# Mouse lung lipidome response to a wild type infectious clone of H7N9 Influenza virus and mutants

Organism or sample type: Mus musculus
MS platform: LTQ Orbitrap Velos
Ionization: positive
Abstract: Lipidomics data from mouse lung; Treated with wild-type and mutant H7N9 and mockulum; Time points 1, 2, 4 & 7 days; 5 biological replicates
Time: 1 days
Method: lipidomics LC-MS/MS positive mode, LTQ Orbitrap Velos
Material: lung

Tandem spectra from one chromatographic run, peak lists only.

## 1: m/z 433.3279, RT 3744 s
289.0741=1.000, 275.1479=0.825, 141.0992=0.701, 127.0753=0.570, 320.9033=0.330, 307.1628=0.327, 293.1677=0.286, 322.9278=0.249, 148.9554=0.224, 415.4154=0.202, 99.0880=0.164, 345.0778=0.112, 416.2912=0.065, 343.0771=0.049, 318.9514=0.049, 388.2819=0.045, 414.4945=0.039, 424.8779=0.037, 344.0908=0.036, 208.9299=0.029, 210.9773=0.028, 391.2935=0.024, 321.9739=0.023, 373.3495=0.023, 377.3865=0.023, 375.3305=0.020, 166.9369=0.019, 397.4066=0.017, 238.9931=0.014, 111.1118=0.014, 389.3862=0.012, 305.3121=0.012, 323.9977=0.012, 370.3244=0.012, 270.2042=0.011, 195.1711=0.011

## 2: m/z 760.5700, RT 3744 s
184.0121=1.000, 619.6658=0.433, 505.1127=0.196, 281.0206=0.169, 742.7565=0.130, 393.2826=0.116, 392.2840=0.092, 283.0157=0.087, 431.1104=0.082, 503.0801=0.080, 282.0031=0.069, 394.3273=0.065, 504.1674=0.063, 429.1041=0.057, 365.2555=0.049, 421.3469=0.041, 430.0914=0.039, 364.2650=0.035, 368.3175=0.034, 741.7972=0.032, 396.4391=0.029, 341.0620=0.028, 369.2741=0.028, 355.1031=0.027, 343.0756=0.025, 422.2926=0.024, 367.3102=0.024, 185.1334=0.022, 420.4386=0.022, 366.3294=0.019, 357.0676=0.018, 743.8524=0.018, 391.2346=0.015, 700.6500=0.015, 390.2720=0.015, 397.4462=0.015

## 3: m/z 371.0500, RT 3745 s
328.9588=1.000, 355.0547=0.733, 259.1263=0.504, 353.1272=0.286, 194.9659=0.243, 128.9650=0.166, 241.1382=0.165, 311.1281=0.138, 147.0422=0.115, 294.9373=0.102, 352.4323=0.102, 354.2329=0.067, 268.3214=0.059, 325.2624=0.041, 326.3776=0.041, 253.0546=0.036, 283.0731=0.029, 237.1382=0.029, 329.8157=0.027, 111.0127=0.026, 313.0738=0.025, 203.1919=0.022, 297.1755=0.021, 310.3677=0.020, 269.0752=0.017, 287.0885=0.016, 161.0166=0.015, 255.1627=0.014, 309.2686=0.014, 335.2831=0.013, 116.9129=0.012, 355.8803=0.011, 260.0038=0.011, 312.2352=0.010

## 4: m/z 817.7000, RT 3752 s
184.0115=1.000, 184.9468=0.225, 817.6965=0.203, 799.7833=0.125, 185.9610=0.075, 798.8619=0.070, 758.6161=0.047, 757.6190=0.047, 632.7373=0.017, 533.4680=0.014, 676.6805=0.012, 773.6482=0.012, 729.6180=0.011, 756.7480=0.010

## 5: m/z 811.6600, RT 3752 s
184.0725=1.000, 752.5889=0.374, 628.5946=0.280, 627.5873=0.103, 146.9812=0.099, 751.5797=0.092, 811.6683=0.073, 185.0762=0.032, 606.5539=0.021, 626.5801=0.020, 124.9993=0.018

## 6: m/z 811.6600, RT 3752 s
752.6366=1.000, 751.6666=0.922, 184.0168=0.144, 670.7104=0.125, 750.8036=0.075, 628.6607=0.055, 627.6448=0.053, 793.7457=0.039, 753.6095=0.019, 669.7242=0.012, 626.6586=0.010

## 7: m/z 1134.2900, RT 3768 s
355.0762=1.000, 373.1678=0.952, 357.0126=0.943, 356.0480=0.803, 447.1906=0.713, 371.0493=0.709, 431.1725=0.674, 341.0288=0.654, 430.1092=0.584, 445.1001=0.542, 343.1002=0.512, 372.0751=0.505, 446.1289=0.468, 341.9822=0.411, 374.1549=0.399, 268.9742=0.354, 429.2049=0.354, 326.9899=0.326, 358.0765=0.292, 448.2181=0.292, 281.1100=0.285, 432.1485=0.269, 283.0743=0.238, 282.0072=0.236, 266.9994=0.229, 521.2369=0.220, 433.1071=0.215, 344.0193=0.206, 504.1613=0.205, 326.0181=0.182, 505.1700=0.169, 324.9560=0.164, 250.8680=0.164, 449.1987=0.125, 345.0430=0.121, 359.0454=0.120

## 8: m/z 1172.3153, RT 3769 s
1155.3881=1.000, 1127.8630=0.729, 1116.7063=0.481, 566.6248=0.448, 1053.7416=0.445, 841.8247=0.429, 866.7646=0.404, 940.8180=0.387, 537.2966=0.377, 898.3839=0.365, 917.5006=0.343, 794.7163=0.343, 1156.0745=0.340, 873.6479=0.303, 1060.0065=0.288, 983.7295=0.286, 492.5409=0.282, 921.8090=0.282, 1114.1548=0.280, 1025.9381=0.279, 1037.2755=0.267, 1113.0725=0.265, 1003.9943=0.246, 790.4955=0.244, 851.9545=0.242, 920.7638=0.240, 741.8666=0.236, 1062.9882=0.232, 1085.1040=0.225, 778.7931=0.216, 1010.8344=0.216, 993.2686=0.214, 470.4419=0.210, 776.7252=0.208, 974.6160=0.200, 888.1161=0.200

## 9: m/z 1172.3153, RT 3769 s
1126.9348=1.000, 1154.2102=0.309, 1127.9862=0.258, 1136.9594=0.241, 1154.9994=0.222, 1111.9435=0.187, 837.8596=0.187, 845.5692=0.164, 1125.9678=0.130, 912.0895=0.125, 986.0153=0.116, 805.6823=0.116, 872.9156=0.104, 1087.1260=0.098, 825.6931=0.095, 982.8555=0.095, 943.6921=0.090, 341.2837=0.089, 899.6151=0.086, 502.3975=0.084, 544.9605=0.081, 983.8790=0.078, 989.9501=0.078, 810.9907=0.075, 1141.0414=0.071, 579.6080=0.070, 1142.6262=0.069, 312.2369=0.066, 333.2118=0.064, 599.5861=0.063, 797.6218=0.061, 1070.0275=0.061, 920.4381=0.061, 950.6847=0.057, 1041.6051=0.051, 580.5228=0.050

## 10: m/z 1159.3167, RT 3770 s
371.1472=1.000, 355.1368=0.939, 1141.5845=0.843, 445.2033=0.821, 430.1317=0.559, 372.0377=0.393, 429.1081=0.351, 341.0136=0.332, 996.7703=0.307, 1140.7969=0.306, 356.0295=0.302, 266.9872=0.293, 1142.2026=0.274, 446.1685=0.246, 1099.2002=0.200, 1096.7073=0.198, 250.9354=0.189, 811.7592=0.187, 1100.0504=0.174, 810.8115=0.162, 280.9413=0.149, 837.6868=0.147, 870.6707=0.140, 810.1012=0.126, 1027.7271=0.121, 1070.7793=0.119, 342.0056=0.119, 1114.9314=0.117, 958.2090=0.117, 761.5408=0.113, 871.6935=0.113, 504.0665=0.112, 653.6772=0.110, 878.6079=0.108, 750.5161=0.108, 985.6057=0.107

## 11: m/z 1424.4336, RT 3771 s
1145.9116=1.000, 1395.2286=0.743, 1407.0034=0.688, 1143.2919=0.553, 1153.2308=0.525, 849.5598=0.506, 1365.5754=0.477, 1221.3684=0.173

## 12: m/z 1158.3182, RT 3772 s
371.0318=1.000, 429.0800=0.647, 355.1438=0.428, 281.0557=0.416, 996.8499=0.370, 445.2471=0.337, 1140.7189=0.317, 1098.1144=0.305, 1139.9738=0.247, 531.3208=0.241, 575.4688=0.215, 1070.6124=0.193, 896.0474=0.193, 266.9730=0.191, 1041.4153=0.180, 1123.2100=0.178, 605.5260=0.160, 1064.2129=0.158, 1016.9536=0.158, 837.8765=0.157, 1042.9811=0.154, 446.0851=0.145, 1029.7236=0.144, 341.3396=0.138, 1043.7465=0.135, 627.6645=0.133, 1039.9976=0.130, 839.6542=0.130, 1084.0548=0.129, 584.4733=0.128, 503.0646=0.123, 592.8702=0.118, 814.5651=0.117, 1099.6069=0.113, 701.5801=0.109, 1053.6246=0.107

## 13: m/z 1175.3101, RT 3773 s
1156.9852=1.000, 1115.1030=0.537, 1158.1355=0.388, 565.4412=0.294, 324.9274=0.291, 1012.9302=0.265, 1101.0035=0.246, 1056.8668=0.246, 653.5887=0.243, 836.7211=0.231, 543.8418=0.220, 886.8984=0.211, 1144.9730=0.207, 559.2859=0.205, 282.0964=0.199, 807.7864=0.196, 1022.3702=0.192, 1127.0852=0.191, 878.9258=0.186, 727.4095=0.185, 568.4148=0.177, 940.7002=0.175, 599.6696=0.175, 922.9795=0.174, 994.1134=0.173, 833.8698=0.173, 1139.5728=0.169, 961.7861=0.167, 719.2587=0.166, 549.3625=0.163, 979.1136=0.161, 890.7231=0.159, 865.9408=0.158, 560.4337=0.154, 1034.0327=0.152, 849.9614=0.151

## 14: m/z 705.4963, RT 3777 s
579.3571=1.000, 705.4972=0.783, 453.2171=0.665, 327.0768=0.250, 184.0723=0.033

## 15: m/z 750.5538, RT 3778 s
705.4974=1.000, 579.3574=0.504, 184.0724=0.228, 626.5815=0.176, 453.2173=0.167, 185.0760=0.054, 327.0770=0.031, 146.9811=0.030, 186.0766=0.019

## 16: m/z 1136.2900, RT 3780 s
1136.2931=1.000, 357.0356=0.040, 431.1028=0.027, 447.1893=0.023, 373.0983=0.021, 432.1710=0.020, 355.9981=0.018, 343.0252=0.018, 449.1097=0.017, 355.0701=0.016, 341.0395=0.015, 1119.1034=0.014, 268.9914=0.014, 1118.1359=0.013, 433.1576=0.013, 371.1431=0.013, 446.2277=0.013, 374.1198=0.011, 358.0537=0.011, 341.9544=0.011, 430.1674=0.010, 359.0678=0.010, 283.0013=0.010, 445.0539=0.010, 267.0003=0.009, 372.1921=0.009, 448.1703=0.008, 252.9513=0.008, 1117.5220=0.007, 281.0270=0.006, 507.2758=0.006, 487.4273=0.006, 327.0507=0.006, 521.2205=0.006, 505.0673=0.006, 1076.2933=0.006

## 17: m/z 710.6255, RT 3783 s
665.5297=1.000, 664.6327=0.105, 577.5841=0.089, 692.7065=0.070, 647.5143=0.065, 609.5851=0.054, 439.3904=0.053, 438.3590=0.049, 693.6273=0.049, 411.3912=0.046, 549.6556=0.042, 410.4565=0.039, 437.4048=0.032, 311.2997=0.028, 576.6631=0.025, 666.4158=0.025, 521.4462=0.024, 691.8616=0.020, 520.4883=0.020, 575.5541=0.017, 586.7465=0.016, 612.6277=0.014, 413.4162=0.014, 412.3725=0.014, 409.4413=0.013, 608.5886=0.013, 564.6146=0.013, 611.3427=0.012, 492.4519=0.012, 436.4404=0.012, 493.5496=0.012, 629.8884=0.010

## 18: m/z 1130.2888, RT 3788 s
371.1296=1.000, 445.1066=0.788, 355.0509=0.677, 429.1054=0.597, 430.1385=0.511, 341.0166=0.441, 356.1346=0.422, 446.1454=0.391, 372.1247=0.367, 267.0374=0.335, 281.1110=0.299, 325.0422=0.243, 519.0663=0.207, 503.1790=0.155, 342.0338=0.127, 326.0527=0.127, 268.0596=0.127, 282.0898=0.109, 520.1978=0.094, 251.0504=0.086, 504.1870=0.085, 248.9631=0.075, 268.9693=0.074, 594.1391=0.052, 359.0951=0.051, 878.9086=0.049, 1074.4512=0.044, 592.9265=0.043, 1086.1320=0.043, 899.9919=0.036, 981.6542=0.031, 973.2109=0.030, 1024.3051=0.030, 761.4150=0.029, 812.9022=0.029, 810.8441=0.029

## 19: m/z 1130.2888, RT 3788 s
355.0433=1.000, 371.1173=0.764, 445.1215=0.630, 429.0820=0.487, 341.0429=0.345, 280.9776=0.213, 519.1951=0.140, 267.0078=0.140, 325.0218=0.130, 503.1445=0.107, 359.1018=0.058, 250.9838=0.057, 415.1495=0.056, 327.1317=0.039, 355.9086=0.026, 845.8287=0.023, 1112.1980=0.022, 285.0872=0.022, 446.6900=0.021, 430.0834=0.021, 265.0164=0.021, 341.7856=0.020, 299.3568=0.019, 1019.1514=0.018, 323.2178=0.017, 593.1872=0.014, 357.0063=0.014, 837.8987=0.014, 372.3500=0.013, 986.7141=0.013, 249.0854=0.013, 578.0022=0.013, 736.6903=0.012, 268.9550=0.011, 343.1519=0.011, 443.7729=0.011

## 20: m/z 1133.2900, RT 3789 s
371.0587=1.000, 355.0113=0.815, 445.0893=0.729, 356.0706=0.530, 357.1050=0.438, 341.0909=0.429, 429.0371=0.371, 446.1764=0.354, 266.9193=0.352, 447.1160=0.335, 342.0140=0.297, 372.1304=0.274, 431.1638=0.263, 373.1469=0.254, 281.0890=0.248, 505.1447=0.190, 1115.3622=0.178, 448.2322=0.168, 430.0095=0.160, 503.4049=0.153, 282.0373=0.118, 343.0077=0.118, 343.9941=0.117, 374.1272=0.114, 432.1708=0.110, 842.7809=0.097, 326.9759=0.097, 522.3877=0.096, 504.0664=0.092, 1101.8527=0.082, 521.0017=0.081, 892.1865=0.081, 283.1109=0.080, 917.2676=0.076, 617.5908=0.071, 1116.1262=0.070

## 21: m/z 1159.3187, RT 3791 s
1143.1561=1.000, 1118.1469=0.652, 1000.1034=0.607, 446.1168=0.554, 1144.1464=0.548, 355.1219=0.472, 445.1492=0.457, 1126.5098=0.454, 869.1399=0.429, 341.0496=0.427, 372.0876=0.418, 866.1600=0.415, 429.1688=0.412, 325.0862=0.409, 926.8776=0.385, 527.3315=0.371, 1144.8649=0.363, 519.4473=0.351, 755.8829=0.347, 594.1641=0.344, 954.9485=0.344, 281.0488=0.342, 1080.0116=0.319, 356.0932=0.317, 925.1406=0.312, 1044.0233=0.312, 1111.7189=0.305, 735.7214=0.298, 357.1774=0.292, 921.8182=0.292, 370.9781=0.290, 1125.1429=0.276, 904.3167=0.272, 1101.5995=0.264, 941.5219=0.253, 416.0256=0.251

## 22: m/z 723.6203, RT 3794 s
599.6139=1.000, 705.6216=0.511, 625.6593=0.392, 667.5953=0.362, 608.6602=0.312, 678.6046=0.292, 706.5624=0.226, 663.6666=0.217, 660.7739=0.215, 664.4720=0.214, 691.7224=0.209, 659.3595=0.138, 575.5647=0.134, 647.5615=0.132, 580.6324=0.132, 593.5669=0.130, 665.7880=0.126, 353.2283=0.122, 607.6304=0.122, 577.5969=0.118, 649.6067=0.115, 578.4481=0.114, 471.0973=0.111, 197.0649=0.107, 295.0457=0.101, 439.4365=0.099, 591.3704=0.098, 603.5840=0.098, 600.6149=0.097, 359.3999=0.095, 680.5278=0.093, 365.3627=0.091, 424.3641=0.091, 458.4726=0.087, 515.5385=0.084, 469.2892=0.078

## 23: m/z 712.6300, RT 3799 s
425.4196=1.000, 426.3842=0.875, 694.6646=0.396, 695.5922=0.296, 579.5305=0.251, 667.5453=0.217, 566.5966=0.215, 439.4003=0.208, 412.3651=0.186, 607.5054=0.173, 431.4413=0.151, 578.6184=0.151, 577.6001=0.147, 597.4196=0.122, 614.5745=0.114, 411.3717=0.111, 410.3880=0.108, 649.4990=0.096, 589.6034=0.083, 677.6101=0.082, 440.3012=0.081, 397.3477=0.074, 506.4400=0.073, 453.4512=0.072, 413.4070=0.068, 204.1465=0.061, 414.3388=0.060, 653.6825=0.059, 580.7440=0.059, 588.6089=0.059, 631.6211=0.058, 693.7134=0.055, 652.5751=0.052, 606.7190=0.052, 437.3886=0.052, 565.6853=0.049

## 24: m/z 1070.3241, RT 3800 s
445.0736=1.000, 355.0070=0.996, 371.0427=0.958, 429.0511=0.646, 1051.9474=0.439, 341.0701=0.381, 281.0602=0.278, 519.1774=0.240, 503.0634=0.238, 1053.0723=0.184, 267.0204=0.165, 415.1157=0.141, 593.2156=0.137, 324.9895=0.119, 1014.7424=0.103, 1010.8262=0.094, 1009.8392=0.082, 950.9338=0.069, 1034.0890=0.063, 281.7801=0.057, 251.0258=0.057, 962.6548=0.056, 985.8380=0.054, 946.9943=0.054, 223.0252=0.053, 1013.6705=0.052, 248.9613=0.050, 972.6561=0.048, 460.3765=0.044, 914.8406=0.042, 459.3568=0.040, 760.5291=0.040, 888.1406=0.039, 1035.1166=0.039, 865.7043=0.037, 974.8816=0.036

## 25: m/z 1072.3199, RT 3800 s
371.0527=1.000, 445.2083=0.970, 355.0990=0.797, 372.1516=0.493, 447.1666=0.428, 429.1652=0.423, 341.0058=0.405, 446.2577=0.377, 355.9756=0.354, 281.1331=0.348, 1053.9193=0.329, 357.0823=0.295, 373.1106=0.293, 343.0978=0.276, 431.1191=0.249, 266.8985=0.242, 1054.9938=0.222, 521.1611=0.192, 519.1527=0.182, 341.9770=0.176, 430.1647=0.170, 505.1750=0.161, 267.9487=0.158, 325.0800=0.149, 415.9000=0.144, 1011.8137=0.126, 282.0517=0.121, 810.6461=0.107, 250.9377=0.107, 1060.7568=0.102, 998.0151=0.097, 327.0916=0.091, 520.1768=0.091, 825.6980=0.089, 1038.6733=0.085, 1013.9738=0.085

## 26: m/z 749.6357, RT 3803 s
184.0722=1.000, 185.0759=0.125, 124.9991=0.023, 465.2315=0.013, 104.1064=0.012

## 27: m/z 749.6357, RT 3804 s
184.0479=1.000, 185.0486=0.171, 731.7667=0.136, 608.5507=0.106, 364.2772=0.106, 365.3674=0.102, 625.6960=0.082, 606.7249=0.065, 704.5712=0.064, 689.5972=0.062, 626.7471=0.054, 385.3020=0.046, 386.2715=0.040, 732.8008=0.035, 651.6901=0.030, 686.8239=0.020, 549.3483=0.019, 691.6704=0.019, 705.6833=0.019, 465.3412=0.018, 466.3675=0.018, 731.0747=0.017, 735.5497=0.013, 511.5330=0.013, 575.6467=0.013, 493.3405=0.012, 706.5840=0.012, 714.5796=0.011, 411.2044=0.011, 661.6556=0.011, 553.1472=0.011, 619.5953=0.011, 253.1625=0.010

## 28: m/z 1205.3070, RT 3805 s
355.1403=1.000, 1188.1361=0.983, 371.1667=0.875, 1145.1348=0.536, 1148.9724=0.435, 340.9491=0.373, 504.1943=0.365, 1189.3450=0.347, 633.5378=0.338, 445.0800=0.331, 395.2911=0.294, 373.2536=0.292, 1071.6046=0.286, 283.9753=0.266, 895.8207=0.262, 1001.9475=0.261, 326.1061=0.253, 1100.3384=0.249, 447.2289=0.247, 1133.1624=0.236, 854.7229=0.235, 433.1291=0.213, 1174.0045=0.208, 357.1321=0.201, 866.9312=0.201, 1134.8428=0.197, 445.9551=0.197, 1162.4156=0.196, 592.6483=0.194, 754.6780=0.191, 875.7413=0.175, 868.8889=0.174, 451.7012=0.170, 1117.9977=0.167, 327.3117=0.165, 965.9036=0.165

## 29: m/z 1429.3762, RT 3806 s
1211.0635=1.000, 1371.0868=0.752, 901.7908=0.424, 1112.0570=0.411, 1092.9541=0.396, 1386.3484=0.379, 693.3751=0.316, 1283.2095=0.244, 564.9363=0.195, 548.9813=0.171

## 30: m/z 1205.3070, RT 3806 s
430.1879=1.000, 1187.2570=0.993, 355.0900=0.888, 445.2097=0.636, 1149.3014=0.602, 429.3115=0.450, 824.0435=0.434, 1161.1392=0.412, 720.9635=0.388, 601.7260=0.384, 446.1109=0.349, 898.9386=0.343, 963.7996=0.302, 837.1868=0.300, 572.5264=0.285, 628.0175=0.246, 726.0931=0.219, 1145.4019=0.217, 596.6031=0.213, 327.1275=0.197, 1043.7290=0.196, 1121.4061=0.194, 920.3607=0.187, 358.8315=0.180, 812.6815=0.179, 813.7677=0.169, 936.6036=0.149, 1023.5547=0.149, 869.2834=0.148, 914.8716=0.146, 342.0065=0.145, 1188.2609=0.140, 341.0389=0.139, 819.4926=0.139, 364.2986=0.138, 907.1820=0.137

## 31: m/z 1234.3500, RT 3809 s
1218.3269=1.000, 1199.7577=0.960, 503.0832=0.834, 1185.0859=0.828, 1179.7627=0.767, 1175.9757=0.711, 1112.5022=0.698, 1191.1395=0.653, 958.0895=0.646, 1217.1105=0.646, 1017.3250=0.643, 1186.5713=0.638, 886.8179=0.634, 650.3949=0.632, 577.5390=0.605, 816.3325=0.506, 1023.9081=0.475, 1179.0913=0.462, 417.2841=0.458, 1049.9557=0.457, 839.8221=0.455, 1200.8988=0.453, 1219.2477=0.452, 899.5133=0.437, 928.8298=0.414, 569.2877=0.411, 1034.4136=0.402, 788.8397=0.394, 1116.6034=0.383, 281.1155=0.381, 1146.9945=0.379, 863.9773=0.373, 429.1609=0.365, 849.6461=0.341, 896.8097=0.333, 1131.0004=0.333

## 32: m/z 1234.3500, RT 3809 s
1216.1782=1.000, 1185.2777=0.996, 1199.1998=0.749, 429.0756=0.583, 1178.8475=0.459, 1174.9115=0.381, 1190.7208=0.375, 930.8979=0.363, 938.2522=0.360, 1104.9333=0.338, 870.6799=0.331, 1180.1299=0.320, 1176.6624=0.314, 1188.2593=0.301, 1038.5010=0.297, 794.7307=0.293, 785.9401=0.278, 552.2731=0.271, 530.5613=0.255, 1035.8014=0.249, 750.6691=0.221, 645.3860=0.213, 928.0568=0.211, 1074.5317=0.210, 1051.9381=0.207, 768.1818=0.204, 1042.2690=0.199, 1153.1473=0.198, 341.1609=0.191, 629.6025=0.186, 415.0417=0.186, 828.0117=0.185, 888.5558=0.183, 1032.1959=0.180, 563.2345=0.173, 840.8816=0.172

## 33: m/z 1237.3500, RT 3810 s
1188.3807=1.000, 1220.1741=0.879, 1187.6453=0.714, 1177.9937=0.552, 981.2349=0.552, 1117.6543=0.516, 1207.3499=0.466, 572.4148=0.434, 428.9569=0.377, 522.2843=0.323, 615.4286=0.315, 632.0760=0.304, 355.1261=0.304, 637.1327=0.279, 856.0410=0.257, 929.6537=0.256, 341.0110=0.247, 267.9830=0.240, 1202.5514=0.224, 818.9979=0.223, 941.2015=0.222, 505.1615=0.220, 641.5894=0.209, 1076.9556=0.206, 599.6129=0.205, 689.3318=0.197, 1193.8743=0.187, 899.6898=0.182, 901.6278=0.178, 1013.0352=0.167, 864.9403=0.163, 266.9905=0.139, 1219.2183=0.120, 1192.7755=0.113, 504.2235=0.112, 999.7222=0.107

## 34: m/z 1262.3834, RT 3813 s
429.1279=1.000, 355.1658=0.499, 503.2827=0.463, 430.1155=0.437, 769.6522=0.429, 1200.4275=0.381, 341.0655=0.357, 444.9498=0.284, 1186.3826=0.272, 504.2632=0.261, 495.6513=0.222, 324.9319=0.204, 467.6764=0.176, 1228.3212=0.145, 282.0690=0.130, 1054.1071=0.129, 1245.1512=0.127, 372.2482=0.126, 917.6033=0.126, 577.5157=0.122, 371.1197=0.121, 1117.5192=0.120, 1087.0325=0.114, 1034.0848=0.112, 964.7935=0.107, 964.0635=0.103, 1203.3746=0.098, 752.7766=0.095, 1049.9934=0.094, 871.6195=0.093, 327.7604=0.085, 953.6664=0.083, 855.5322=0.080, 979.4316=0.079, 1006.8031=0.078, 978.4490=0.075

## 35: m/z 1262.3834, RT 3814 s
429.1537=1.000, 355.0272=0.688, 503.2555=0.347, 280.9836=0.246, 1185.4452=0.172, 341.0777=0.157, 1243.8245=0.153, 1199.3894=0.152, 445.1195=0.142, 267.0102=0.122, 1203.8877=0.080, 859.6090=0.073, 1093.1122=0.071, 1202.0620=0.069, 577.3135=0.065, 1000.7629=0.060, 371.1473=0.060, 601.4099=0.060, 644.7074=0.060, 325.0137=0.059, 1007.8629=0.056, 1174.8145=0.054, 984.2333=0.054, 1080.8395=0.053, 923.8519=0.052, 839.6594=0.050, 798.7567=0.048, 1055.0264=0.048, 651.2728=0.047, 1077.3367=0.047, 1057.4554=0.046, 941.5990=0.046, 285.0158=0.045, 441.2825=0.045, 1032.9778=0.042, 990.0529=0.041

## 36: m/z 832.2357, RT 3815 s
355.0684=1.000, 299.0605=0.456, 221.0833=0.392, 281.0500=0.335, 149.0442=0.329, 285.0084=0.271, 359.0271=0.254, 415.0349=0.212, 239.0938=0.201, 225.0418=0.192, 341.0165=0.163, 344.9750=0.102, 400.9832=0.097, 167.0546=0.077, 429.0866=0.050, 418.9936=0.050, 266.9977=0.040, 326.9644=0.031, 147.0650=0.022, 295.1018=0.022, 184.0726=0.019, 489.0535=0.018, 475.0006=0.017, 207.0310=0.017, 460.9494=0.015, 223.0625=0.015, 373.0798=0.014, 268.9780=0.010

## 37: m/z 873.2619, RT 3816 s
814.7875=1.000, 813.6300=0.811, 854.8363=0.783, 855.7858=0.777, 599.5784=0.710, 827.7692=0.294, 829.7025=0.249, 687.5287=0.245, 593.1256=0.244, 812.7843=0.232, 573.5247=0.227, 184.0966=0.219, 616.5560=0.197, 753.0607=0.157, 799.7882=0.154, 578.7297=0.147, 685.7747=0.139, 754.2692=0.139, 487.4350=0.139, 561.5416=0.136, 588.7712=0.136, 618.2885=0.134, 785.7816=0.130, 633.6975=0.126, 432.3885=0.124, 775.8063=0.123, 461.2964=0.122, 856.5735=0.120, 830.6277=0.118, 845.5342=0.117, 667.4091=0.111, 822.6952=0.109, 519.7018=0.105, 345.2028=0.102, 279.2518=0.099, 684.8553=0.099

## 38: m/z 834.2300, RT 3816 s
355.0681=1.000, 357.0658=0.632, 299.0603=0.568, 149.0441=0.550, 221.0832=0.542, 356.0687=0.473, 281.0498=0.386, 285.0081=0.316, 239.0936=0.263, 359.0270=0.252, 225.0417=0.248, 301.0575=0.195, 417.0325=0.183, 300.0611=0.183, 415.0346=0.169, 361.0244=0.169, 341.0158=0.151, 283.0471=0.148, 167.0544=0.146, 282.0503=0.138, 222.0833=0.129, 223.0791=0.121, 287.0047=0.113, 360.0269=0.112, 184.0723=0.111, 286.0084=0.108, 416.0350=0.102, 344.9734=0.081, 240.0947=0.075, 343.0147=0.075, 151.0408=0.071, 227.0379=0.067, 346.9733=0.067, 226.0423=0.061, 342.0167=0.060, 402.9805=0.060

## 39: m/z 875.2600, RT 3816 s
831.7104=1.000, 733.6620=0.703, 832.7073=0.579, 734.6748=0.488, 857.7618=0.167, 856.9072=0.121, 751.7379=0.091, 814.7875=0.058, 829.7703=0.053, 547.6112=0.046, 815.7596=0.044, 752.8809=0.040, 601.6423=0.034, 575.4384=0.033, 637.3625=0.032, 465.3080=0.032, 613.1226=0.029, 641.5616=0.027, 608.6504=0.026, 855.3470=0.025, 794.0084=0.024, 561.5515=0.024, 428.2987=0.022, 834.3019=0.022, 576.2394=0.021, 670.7118=0.021, 768.5297=0.021, 338.2787=0.021, 669.9769=0.021, 711.8690=0.020, 811.8981=0.020, 657.9948=0.019, 798.6156=0.019, 311.3120=0.018, 699.8049=0.018, 826.8040=0.017

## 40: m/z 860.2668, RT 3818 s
803.3998=1.000, 804.4248=0.648, 800.4412=0.609, 842.3840=0.510, 801.6917=0.404, 355.1461=0.319, 674.7013=0.318, 675.7955=0.196, 773.6813=0.180, 677.5748=0.148, 815.1345=0.139, 843.3047=0.134, 503.2961=0.115, 652.9237=0.115, 816.8282=0.107, 676.4977=0.101, 653.9379=0.086, 762.0365=0.077, 577.4709=0.075, 429.1052=0.074, 710.4509=0.069, 772.5868=0.067, 208.0021=0.067, 747.4340=0.066, 719.5178=0.066, 281.1276=0.061, 478.3624=0.060, 711.8438=0.059, 827.8286=0.059, 413.3428=0.059, 823.6191=0.059, 805.4227=0.054, 799.0444=0.051, 335.2640=0.046, 565.6792=0.046, 603.6038=0.045
